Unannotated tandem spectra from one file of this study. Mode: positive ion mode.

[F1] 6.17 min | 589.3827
102.068 100
103.039 71
133.087 66
133.089 81
133.091 75
173.100 75
177.113 67
275.168 84
279.183 70
311.184 71
328.888 64
358.236 71
384.253 85
472.816 62

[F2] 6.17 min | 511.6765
103.039 55
103.078 74
117.093 50
133.087 100
133.089 84
144.081 52
177.111 56
220.145 50
224.134 53
275.168 52
309.714 51
309.875 49
323.207 56
360.228 50

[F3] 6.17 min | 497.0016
101.063 86
103.039 77
124.082 100
133.087 74
153.099 61
169.119 68
177.115 67
180.107 87
184.127 57
191.132 58
294.206 59
305.855 57
330.716 63
377.223 76

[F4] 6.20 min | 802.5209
101.064 25
102.068 21
104.081 22
109.075 22
124.086 25
129.072 28
131.091 28
133.087 100
133.089 26
147.105 31
187.135 22
802.511 29
802.520 40
802.529 33

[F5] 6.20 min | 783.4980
129.092 52
133.087 62
133.089 72
219.149 46
781.026 62
781.507 54
781.512 47
781.516 52
781.521 96
781.525 61
783.488 54
783.492 100
783.496 100
783.501 79

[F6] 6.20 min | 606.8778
133.087 100
133.089 64
166.093 36
302.698 33
307.194 33
355.725 48
359.742 38
391.902 39
586.694 56
596.391 41
596.905 40
598.879 42
604.904 46
606.884 64

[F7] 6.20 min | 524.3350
102.068 34
102.069 44
103.076 40
133.087 46
146.097 69
177.115 100
177.117 65
180.109 38
190.121 36
250.156 37
270.839 41
294.691 35
298.198 36
326.199 34

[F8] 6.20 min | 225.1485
95.087 2
97.066 4
105.069 2
105.070 2
105.072 6
105.074 2
106.079 2
109.068 2
121.106 2
139.042 4
149.098 3
210.125 2
210.128 4
225.150 100

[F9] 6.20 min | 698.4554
102.069 41
133.087 100
133.089 80
146.097 33
289.861 33
317.702 45
375.249 33
380.909 30
413.926 31
525.672 34
579.859 31
692.108 36
698.454 83
698.463 45

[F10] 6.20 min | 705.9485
100.083 53
109.078 58
133.087 83
133.089 77
147.103 64
177.115 100
244.174 51
309.711 50
324.717 66
338.730 50
359.733 50
393.248 76
448.285 51
703.936 63

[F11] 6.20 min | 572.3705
102.069 45
109.078 34
117.095 42
131.073 39
133.089 100
147.105 37
177.115 45
197.133 42
206.136 34
232.144 34
304.088 35
311.934 38
319.696 40
324.893 37

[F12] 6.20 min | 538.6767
101.060 53
102.068 51
124.084 66
133.091 83
177.113 100
177.115 67
177.117 48
182.128 49
190.124 48
228.150 66
265.168 53
279.183 52
279.939 60
294.173 52

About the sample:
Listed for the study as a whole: Penicillium atramentosum, Vibrio cholerae O1 biovar El Tor
Acquired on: timsTOF fleX
Preparation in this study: LC-TIMS-MS/MS and MALDI-TIMS-qTOF imaging on a timsTOF fleX; samples at 1 mg/mL in methanol.
Method: timsTOF fleX
Data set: TIMSCONVERT Raw Data LC-TIMS-MS/MS MALDI-TIMS-qTOF-DD MAALDI-TIMS-qTOF-IMS
Keywords: timsconvert, penicillium, vibrio cholerae
